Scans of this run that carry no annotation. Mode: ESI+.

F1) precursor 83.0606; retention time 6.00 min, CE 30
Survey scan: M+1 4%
56.0499: 2
83.0606: 100

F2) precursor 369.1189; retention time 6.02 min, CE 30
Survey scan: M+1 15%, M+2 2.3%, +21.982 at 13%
145.0289: 18
177.0551: 100

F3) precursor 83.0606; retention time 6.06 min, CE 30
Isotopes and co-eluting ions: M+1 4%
56.0499: 2
83.0605: 100

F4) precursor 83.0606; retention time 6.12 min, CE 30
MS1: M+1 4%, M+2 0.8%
56.0500: 2
83.0606: 100

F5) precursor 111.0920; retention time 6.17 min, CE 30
70.0653: 24
111.0920: 100

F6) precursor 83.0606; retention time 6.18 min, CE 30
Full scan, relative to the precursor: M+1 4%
56.0500: 2
83.0606: 100

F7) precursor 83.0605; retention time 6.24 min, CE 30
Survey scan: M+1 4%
56.0499: 2
83.0605: 100

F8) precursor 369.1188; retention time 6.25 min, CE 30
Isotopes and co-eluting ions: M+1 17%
145.0285: 15
177.0551: 100
197.3800: 4

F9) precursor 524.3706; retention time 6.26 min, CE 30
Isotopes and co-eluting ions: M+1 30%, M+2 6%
59.0607: 100

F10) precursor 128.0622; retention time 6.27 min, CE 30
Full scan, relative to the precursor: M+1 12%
76.0236: 1
99.0326: 1
102.0470: 1
128.0624: 100

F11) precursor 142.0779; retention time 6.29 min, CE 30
80.0641: 2
86.0964: 7
96.0526: 4
138.0950: 2
142.0782: 100

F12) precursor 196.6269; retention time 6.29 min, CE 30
81.0699: 77
84.0447: 98
95.0857: 100

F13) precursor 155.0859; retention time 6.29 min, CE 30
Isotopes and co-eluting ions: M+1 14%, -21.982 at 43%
153.0710: 4
155.0859: 100

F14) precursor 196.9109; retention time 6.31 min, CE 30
155.0860: 100
169.1019: 82

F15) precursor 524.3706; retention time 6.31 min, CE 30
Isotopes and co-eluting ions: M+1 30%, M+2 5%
59.0607: 100

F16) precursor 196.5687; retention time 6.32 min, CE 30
81.0701: 59
84.0445: 91
95.0859: 100

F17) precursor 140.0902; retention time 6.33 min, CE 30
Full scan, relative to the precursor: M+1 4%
96.0446: 4
97.0842: 7
113.0792: 3
140.0901: 100

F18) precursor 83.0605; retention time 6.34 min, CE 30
56.0500: 2
83.0606: 100

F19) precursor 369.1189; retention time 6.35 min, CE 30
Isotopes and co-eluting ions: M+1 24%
145.0288: 19
177.0551: 100

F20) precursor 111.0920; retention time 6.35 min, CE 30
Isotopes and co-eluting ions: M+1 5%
70.0653: 21
111.0920: 100

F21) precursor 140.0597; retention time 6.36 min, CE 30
95.0685: 8
97.0842: 100
113.0792: 32
140.0562: 9

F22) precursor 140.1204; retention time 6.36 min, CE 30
95.0685: 7
97.0842: 100
113.0792: 31
140.1166: 13

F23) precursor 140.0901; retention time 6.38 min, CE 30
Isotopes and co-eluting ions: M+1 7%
97.0842: 8
113.0794: 2
140.0902: 100

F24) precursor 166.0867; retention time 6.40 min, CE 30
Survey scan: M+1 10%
151.0630: 1
166.0867: 100

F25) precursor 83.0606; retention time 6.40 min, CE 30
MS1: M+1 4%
56.0499: 2
83.0606: 100

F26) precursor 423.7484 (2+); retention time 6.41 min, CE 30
86.0966: 68
110.0716: 30
120.0811: 100
121.0846: 4
132.1024: 17
166.0615: 11
195.0885: 14
196.5580: 6
223.1563: 5
233.1653: 32
234.1251: 6
251.1508: 21
261.1606: 7
308.1731: 8
324.1469: 4
342.1559: 6
344.2041: 14
455.2398: 6
473.2516: 7
586.3340: 13
587.3395: 4
715.3901: 9

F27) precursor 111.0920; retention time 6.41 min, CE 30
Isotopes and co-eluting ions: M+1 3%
70.0654: 19
111.0920: 100

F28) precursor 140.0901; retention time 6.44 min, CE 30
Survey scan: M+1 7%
97.0842: 7
113.0791: 3
140.0900: 100

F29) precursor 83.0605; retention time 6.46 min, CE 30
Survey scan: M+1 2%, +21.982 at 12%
56.0498: 2
83.0605: 100

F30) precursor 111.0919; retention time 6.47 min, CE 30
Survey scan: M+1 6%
70.0654: 23
111.0920: 100

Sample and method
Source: Homo sapiens
MS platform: Thermo Q Exactive Plus Orbitrap
Time: time point 15
Material: jejunum lumen supernatant
Method: HILIC, positive mode
This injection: factor: Time point 15
Study: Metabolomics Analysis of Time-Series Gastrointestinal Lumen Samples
